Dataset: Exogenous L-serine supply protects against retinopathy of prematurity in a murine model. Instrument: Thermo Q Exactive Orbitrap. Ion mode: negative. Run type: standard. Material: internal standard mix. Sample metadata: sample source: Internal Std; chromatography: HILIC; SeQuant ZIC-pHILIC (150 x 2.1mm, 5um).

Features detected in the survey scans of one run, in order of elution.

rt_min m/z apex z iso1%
18.09 120.020 1.7e4 - -
18.09 196.051 1.2e4 - -
18.09 147.028 1.0e4 - -
18.09 152.926 5.9e3 - -
18.09 160.948 5.4e3 - -
18.11 164.010 2.4e4 - -
18.11 372.864 6.1e3 - -
18.13 94.996 3.5e4 - -
18.16 108.019 6.1e3 - -
18.16 116.898 5.9e3 - -
18.20 136.935 1.8e4 - -
18.20 76.956 9.8e3 - -
18.23 204.938 5.5e3 - -
18.25 120.019 2.9e4 - -
18.27 94.996 3.2e4 - -
18.27 216.921 1.3e4 - -
18.27 180.990 6.5e3 - -
18.34 172.915 2.6e4 - -
18.36 94.962 3.5e4 - -
18.36 120.019 2.9e4 - -
18.36 154.911 1.3e4 - -
18.36 84.758 6.5e3 - -
18.39 220.146 5.7e3 - -
18.43 217.835 2.5e4 - -
18.43 171.066 8.8e3 - -
18.43 173.961 8.7e3 - -
18.43 101.005 8.5e3 - -
18.43 371.867 8.5e3 - -
18.43 316.927 7.9e3 - -
18.46 277.143 8.9e3 - -
18.46 214.913 6.8e3 - -
18.46 285.798 6.5e3 - -
18.48 78.390 6.9e3 - -
18.50 175.061 7.1e3 - -
18.50 116.024 6.6e3 - -
18.50 121.020 6.4e3 - -
18.55 84.756 6.3e3 - -
18.59 172.997 2.2e4 - -
18.59 216.921 1.2e4 - -
18.59 121.020 5.8e3 - -
18.62 120.019 2.8e4 - -
18.64 175.061 7.8e3 - -
18.64 138.066 5.7e3 - -
18.66 76.981 9.2e3 - -
18.69 136.935 1.9e4 - -
18.69 118.993 8.2e3 - -
18.69 205.070 5.9e3 - -
18.71 78.390 5.8e3 - -
18.78 384.803 6.2e3 - -
18.78 227.128 5.5e3 - -
18.80 340.839 2.0e4 - -
18.80 362.821 1.1e4 - -
18.82 132.055 3.5e4 - -
18.82 131.035 3.1e4 - -
18.82 145.051 3.0e4 - -
18.82 91.029 2.6e4 - -
18.82 148.050 2.2e4 - -
18.82 120.055 1.6e4 - -
18.82 134.035 1.6e4 - -
18.82 157.051 1.5e4 - -
18.82 133.050 1.5e4 - -
18.82 130.040 1.4e4 - -
18.82 105.044 1.4e4 - -
18.82 118.040 1.3e4 - -
18.82 147.066 1.3e4 - -
18.82 171.066 1.2e4 - -
18.82 159.066 1.1e4 - -
18.82 189.077 1.1e4 - -
18.82 90.009 1.1e4 - -
18.82 175.061 1.1e4 - -
18.82 186.077 9.9e3 - -
18.82 95.024 9.8e3 - -
18.82 121.039 8.1e3 - -
18.82 190.072 7.7e3 - -
18.82 214.072 7.7e3 - -
18.82 177.077 7.3e3 - -
18.82 144.055 7.2e3 - -
18.82 125.034 6.9e3 - -
18.82 187.061 6.8e3 - -
18.82 149.045 6.6e3 - -
18.82 216.088 6.0e3 - -
18.82 160.050 5.6e3 - -
18.82 146.071 5.6e3 - -
18.82 68.013 5.4e3 - -
18.85 172.916 2.7e4 - -
18.85 277.999 7.0e3 - -
18.91 94.996 3.6e4 - -
18.91 154.981 1.3e4 - -
18.91 342.997 6.2e3 - -
18.94 172.999 1.9e4 - -
18.94 119.040 8.1e3 - -
18.94 76.981 7.6e3 - -
18.96 82.953 2.3e4 - -
18.96 147.028 1.1e4 - -
18.96 175.042 5.9e3 - -
18.96 88.495 5.6e3 - -
18.98 94.963 3.6e4 - -
18.98 172.915 2.8e4 - -
18.98 118.992 1.0e4 - -
18.98 175.960 5.6e3 - -
19.05 94.996 3.7e4 - -
19.05 221.979 6.1e3 - -
19.07 94.962 3.6e4 - -
19.07 135.028 2.5e4 - -
19.10 172.997 2.3e4 - -
19.12 145.051 2.2e4 - -
19.12 131.035 2.0e4 - -
19.12 137.026 1.8e4 - -
19.12 84.755 6.9e3 - -
19.14 120.019 3.1e4 - -
19.14 234.928 1.0e4 - -
19.14 236.920 6.3e3 - -
19.17 176.928 2.2e4 - -
19.19 94.996 3.3e4 - -
19.19 154.912 1.1e4 - -
19.19 121.020 6.2e3 - -
19.21 94.963 3.6e4 - -
19.21 256.901 1.3e4 - -
19.21 76.957 7.7e3 - -
19.21 354.865 6.4e3 - -
19.21 115.585 5.4e3 - -
19.28 245.960 6.4e3 - -
19.30 136.935 1.9e4 - -
19.30 190.929 1.3e4 - -
19.35 121.020 5.5e3 - -
19.37 94.996 3.7e4 - -
19.37 147.028 9.1e3 - -
19.37 78.390 6.2e3 - -
19.39 180.990 5.9e3 - -
19.39 157.942 5.4e3 - -
19.42 94.962 3.6e4 - -
19.44 136.935 1.9e4 - -
19.46 172.998 2.4e4 - -
19.46 258.957 5.8e3 - -
19.49 293.890 3.4e4 - -
19.49 84.950 9.7e3 - -
19.49 78.390 6.2e3 - -
19.51 274.880 1.1e4 - -
19.51 173.961 9.7e3 - -
19.51 147.028 9.6e3 - -
19.51 192.984 8.1e3 - -
19.51 274.924 5.4e3 - -
19.53 236.920 6.5e3 - -
19.58 118.992 1.1e4 - -
19.58 76.956 9.9e3 - -
19.58 102.055 6.4e3 - -
19.58 221.975 6.2e3 - -
19.60 120.019 3.1e4 - -
19.63 94.963 3.5e4 - -
19.63 172.916 2.9e4 - -
19.63 154.911 1.3e4 - -
19.65 168.979 2.1e4 - -
19.65 268.907 1.6e4 - -
19.65 226.949 1.5e4 - -
19.67 221.029 3.7e4 - -
19.72 334.879 6.5e3 - -
19.74 172.916 2.9e4 - -
19.74 176.928 2.2e4 - -
19.74 170.081 5.7e3 - -
19.76 175.953 1.0e4 - -
19.78 95.975 5.4e3 - -
19.81 168.947 2.5e4 - -
19.81 270.880 8.2e3 - -
19.83 305.926 5.4e3 - -
19.85 132.866 1.4e4 - -
19.85 154.980 1.1e4 - -
19.85 78.391 6.5e3 - -
19.88 172.997 2.4e4 - -
19.88 154.981 1.3e4 - -
19.88 119.039 1.1e4 - -
19.88 76.981 9.7e3 - -
19.88 173.961 7.7e3 - -
19.88 334.872 6.2e3 - -
19.88 295.887 6.1e3 - -
19.90 136.935 2.1e4 - -
19.90 185.867 1.5e4 - -
19.90 356.861 7.4e3 - -
19.92 297.767 7.2e3 - -
19.92 294.895 5.9e3 - -
19.95 94.962 3.6e4 - -
19.95 84.754 6.0e3 - -
19.97 197.996 1.1e4 - -
19.99 94.963 3.3e4 - -
19.99 370.868 3.1e4 - -
19.99 167.982 3.1e4 - -
19.99 172.915 3.0e4 - -
20.01 197.993 3.2e4 - -
20.01 311.901 2.3e4 - -
20.01 154.912 1.3e4 - -
20.01 76.957 9.5e3 - -
20.01 118.993 9.1e3 - -
20.01 134.863 8.8e3 - -
20.04 149.045 6.4e3 - -
20.04 358.879 5.4e3 - -
20.06 176.928 2.3e4 - -
20.06 198.990 2.1e4 - -
20.08 94.996 3.7e4 - -
20.08 304.927 2.7e4 - -
20.08 172.998 2.4e4 - -
20.08 254.906 1.4e4 - -
20.08 314.872 7.1e3 - -
20.10 167.986 6.9e3 - -
20.10 175.060 5.9e3 - -
20.13 312.898 1.6e4 - -
20.13 130.040 1.1e4 - -
20.13 157.051 9.3e3 - -
20.13 256.889 5.5e3 - -
20.15 94.962 3.7e4 - -
20.15 172.915 2.5e4 - -
20.15 235.920 7.7e3 - -
20.15 179.982 5.9e3 - -
20.15 174.973 5.7e3 - -
20.27 188.964 2.4e4 - -
20.27 192.902 1.1e4 - -
20.27 232.895 7.8e3 - -
20.27 88.495 5.4e3 - -
20.29 294.887 2.5e4 - -
20.29 332.883 9.4e3 - -
20.29 69.922 5.8e3 - -
20.31 244.960 2.9e4 - -
20.31 228.914 2.4e4 - -
20.31 334.937 2.0e4 - -
20.31 78.389 7.0e3 - -
20.31 150.946 6.9e3 - -
20.31 283.030 6.8e3 - -
20.31 337.897 5.4e3 - -
20.33 150.937 2.1e4 - -
20.33 147.028 8.6e3 - -
20.36 218.975 1.3e4 - -
20.38 210.913 2.5e4 - -
20.38 195.938 1.3e4 - -
20.38 164.938 6.7e3 - -
20.40 118.992 1.0e4 - -
20.40 84.753 6.3e3 - -
20.42 94.963 3.5e4 - -
20.42 172.916 3.0e4 - -
20.42 76.957 8.6e3 - -
20.42 78.390 6.2e3 - -
20.47 148.972 1.9e4 - -
20.47 313.930 1.6e4 - -
20.47 221.972 5.6e3 - -
20.47 109.990 5.5e3 - -
20.49 184.993 1.8e4 - -
20.49 257.960 7.5e3 - -
20.49 121.020 6.7e3 - -
20.52 174.961 3.7e4 - -
20.52 76.981 9.6e3 - -
20.54 172.998 2.3e4 - -
20.54 154.981 1.3e4 - -
20.54 118.993 8.5e3 - -
20.54 84.753 6.4e3 - -
20.56 250.905 1.2e4 - -
20.59 176.928 1.8e4 - -
20.63 398.823 1.4e4 - -
20.63 69.921 5.6e3 - -
20.63 175.061 5.5e3 - -
20.68 95.984 5.7e3 - -
20.70 147.028 8.3e3 - -
20.72 316.877 9.4e3 - -
20.75 119.039 1.0e4 - -
20.79 218.975 1.0e4 - -
20.82 196.935 1.5e4 - -
20.84 172.915 2.5e4 - -
20.86 145.051 1.9e4 - -
20.86 131.035 1.6e4 - -
20.86 136.050 1.3e4 - -
20.86 149.045 7.3e3 - -
20.86 78.390 6.7e3 - -
20.86 88.494 5.4e3 - -
20.89 94.962 3.7e4 - -
20.89 234.931 3.3e4 - -
20.89 137.026 1.7e4 - -
20.89 154.911 1.1e4 - -
20.89 256.913 1.1e4 - -
20.91 176.928 2.0e4 - -
20.91 175.042 6.3e3 - -
20.93 180.990 7.1e3 - -
20.98 156.954 3.4e4 - -
20.98 172.916 1.9e4 - -
20.98 76.957 7.8e3 - -
21.00 107.043 1.1e4 - -
21.00 228.957 9.9e3 - -
21.00 125.034 7.7e3 - -
21.00 264.907 6.3e3 - -
21.02 94.996 3.5e4 - -
21.02 172.998 1.8e4 - -
21.02 119.039 1.1e4 - -
21.02 154.981 9.7e3 - -
21.05 338.859 8.1e3 - -
21.05 96.008 5.7e3 - -
21.05 149.046 5.5e3 - -
21.07 224.915 8.8e3 - -
21.09 222.926 1.1e4 - -
21.09 258.902 6.3e3 - -
21.09 175.061 5.8e3 - -
21.11 94.962 3.4e4 - -
21.11 172.915 1.7e4 - -
21.14 94.996 2.6e4 - -
21.14 200.944 7.2e3 - -
21.18 262.906 3.0e4 - -
21.21 178.962 6.2e3 - -
21.23 76.981 9.4e3 - -
21.28 180.990 7.3e3 - -
21.28 163.111 6.5e3 - -
21.30 94.996 3.5e4 - -
21.32 90.009 9.3e3 - -
21.32 175.061 6.3e3 - -
21.32 201.077 6.2e3 - -
21.32 258.968 5.9e3 - -
21.32 190.072 5.6e3 - -
21.34 78.390 5.4e3 - -
21.37 120.019 2.8e4 - -
21.37 300.903 1.5e4 - -
21.37 274.924 9.9e3 - -
21.37 116.899 5.4e3 - -
21.39 200.943 6.6e3 - -
21.46 94.996 3.3e4 - -
21.46 162.066 7.5e3 - -
21.46 262.918 6.8e3 - -
21.46 394.850 5.7e3 - -
21.48 172.998 1.5e4 - -
21.48 322.885 1.4e4 - -
21.48 76.981 8.4e3 - -
21.48 154.981 7.8e3 - -
21.48 288.886 7.3e3 - -
21.48 362.877 6.4e3 - -
21.51 334.895 3.4e4 - -
21.53 94.963 3.4e4 - -
21.53 328.878 1.9e4 - -
21.53 400.867 1.3e4 - -
21.57 180.990 7.3e3 - -
21.57 206.949 5.6e3 - -
21.60 268.923 3.3e4 - -
21.60 94.962 3.0e4 - -
21.60 216.921 1.1e4 - -
21.60 76.956 7.8e3 - -
21.60 272.921 7.5e3 - -
21.62 444.823 6.6e3 - -
21.67 146.965 9.2e3 - -
21.67 147.028 6.2e3 - -
21.69 94.996 3.1e4 - -
21.69 172.999 1.3e4 - -
21.69 238.900 1.1e4 - -
21.71 172.916 2.3e4 - -
21.71 118.992 9.2e3 - -
21.71 154.911 7.1e3 - -
21.71 208.834 6.4e3 - -
21.74 95.984 2.2e4 - -
21.74 210.913 1.6e4 - -
21.74 172.928 1.3e4 - -
21.74 238.888 1.1e4 - -
21.74 278.880 1.1e4 - -
21.74 344.852 8.9e3 - -
21.74 76.981 8.3e3 - -
21.74 278.892 6.2e3 - -
21.76 94.996 3.0e4 - -
21.76 294.866 7.5e3 - -
21.76 354.833 6.8e3 - -
21.76 150.946 6.3e3 - -
21.76 332.851 5.4e3 - -
21.78 254.874 1.3e4 - -
21.78 376.812 7.4e3 - -
21.78 360.826 6.6e3 - -
21.78 360.838 5.4e3 - -
21.80 172.916 1.7e4 - -
21.80 398.791 1.6e4 - -
21.80 270.848 6.9e3 - -
21.80 254.862 5.9e3 - -
21.83 276.853 2.9e4 - -
21.83 358.798 1.6e4 - -
21.83 238.858 7.4e3 - -
21.83 278.851 7.3e3 - -
21.85 464.763 1.8e4 - -
21.85 320.842 8.5e3 - -
21.85 78.390 6.7e3 - -
21.85 480.737 6.4e3 - -
21.85 482.776 6.1e3 - -
21.87 448.789 3.4e4 - -
21.87 382.817 3.0e4 - -
21.87 125.899 2.9e4 - -
21.87 304.868 1.1e4 - -
21.87 504.755 9.4e3 - -
21.87 344.822 8.5e3 - -
21.87 384.815 7.4e3 - -
21.87 183.964 6.6e3 - -
21.87 450.787 6.2e3 - -
21.90 466.802 5.6e3 - -
21.92 154.914 1.4e4 - -
21.92 440.802 1.1e4 - -
21.92 532.772 6.7e3 - -
21.94 198.904 2.7e4 - -
21.94 782.655 6.1e3 - -
21.94 117.953 5.9e3 - -
21.97 200.941 3.1e4 - -
21.97 156.951 2.6e4 - -
21.97 485.797 8.4e3 - -
21.97 888.619 6.1e3 - -
21.99 262.877 1.3e4 - -
21.99 145.051 1.1e4 - -
21.99 312.875 9.3e3 - -
